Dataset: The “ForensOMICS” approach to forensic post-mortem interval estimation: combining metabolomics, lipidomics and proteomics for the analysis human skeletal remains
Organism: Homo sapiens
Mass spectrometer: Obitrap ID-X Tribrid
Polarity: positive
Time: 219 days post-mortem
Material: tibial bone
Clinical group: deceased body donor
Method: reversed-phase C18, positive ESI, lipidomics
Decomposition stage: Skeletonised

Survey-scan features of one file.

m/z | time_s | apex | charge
822.5719 | 849 | 5.0e5 | -
636.4452 | 849 | 3.5e5 | -
887.6076 | 849 | 3.4e5 | -
534.3868 | 849 | 3.1e5 | -
598.4171 | 849 | 2.5e5 | -
586.4509 | 849 | 2.4e5 | -
990.1777 | 849 | 1.9e5 | -
487.3605 | 849 | 1.8e5 | -
379.3615 | 849 | 1.8e5 | -
578.4126 | 849 | 3.1e5 | -
808.8099 | 849 | 2.5e5 | 1
909.6206 | 849 | 1.9e5 | -
797.7154 | 850 | 1.8e5 | 1
874.8844 | 852 | 5.5e5 | -
950.9220 | 852 | 2.2e5 | -
960.8937 | 854 | 4.9e5 | 1
951.9261 | 854 | 1.8e5 | -
927.9231 | 854 | 1.7e5 | -
810.7108 | 856 | 1.8e5 | 1
934.8778 | 859 | 6.2e5 | 1
936.8910 | 859 | 4.7e5 | 1
846.8617 | 859 | 4.3e5 | 1
988.9226 | 859 | 2.8e5 | -
637.1140 | 859 | 2.8e5 | -
962.9051 | 859 | 2.5e5 | 1
986.9090 | 859 | 2.3e5 | -
931.6339 | 859 | 1.6e5 | -
593.0877 | 860 | 3.6e5 | -
1097.0128 | 863 | 7.7e5 | 1
912.9089 | 863 | 6.4e5 | 1
924.7456 | 863 | 3.4e5 | 1
430.3805 | 863 | 2.7e5 | 1
952.7771 | 863 | 1.9e5 | 1
938.9236 | 864 | 2.2e5 | 1
651.7897 | 864 | 2.0e5 | -
1127.0592 | 866 | 6.6e5 | 1
886.8930 | 866 | 4.6e5 | 1
665.7961 | 869 | 2.2e5 | -
974.9091 | 869 | 1.7e5 | -
734.7524 | 871 | 1.9e5 | 1
737.6788 | 871 | 1.7e5 | -
922.8776 | 871 | 2.2e5 | 1
736.6746 | 871 | 1.8e5 | -
948.8935 | 871 | 1.6e5 | 1
708.7370 | 873 | 3.8e5 | 1
955.9559 | 875 | 2.4e5 | 1
931.8797 | 875 | 1.8e5 | 1
909.8979 | 877 | 2.1e5 | -
682.7216 | 877 | 2.0e5 | 1
750.6900 | 878 | 3.1e5 | 1
883.8822 | 879 | 1.8e5 | 1
988.9241 | 883 | 2.3e5 | 1
1074.8999 | 883 | 1.8e5 | 1
962.9094 | 884 | 3.2e5 | 1
875.8963 | 885 | 2.8e5 | 1
513.8421 | 886 | 3.1e5 | -
936.8934 | 886 | 2.7e5 | 1
379.0140 | 886 | 1.9e5 | -
874.8931 | 886 | 4.0e5 | -
622.7724 | 886 | 1.8e5 | -
940.9399 | 887 | 7.6e5 | -
942.9467 | 888 | 2.1e5 | -
941.9430 | 889 | 5.8e5 | -
656.7867 | 891 | 1.8e5 | -
914.9239 | 892 | 5.9e5 | 1
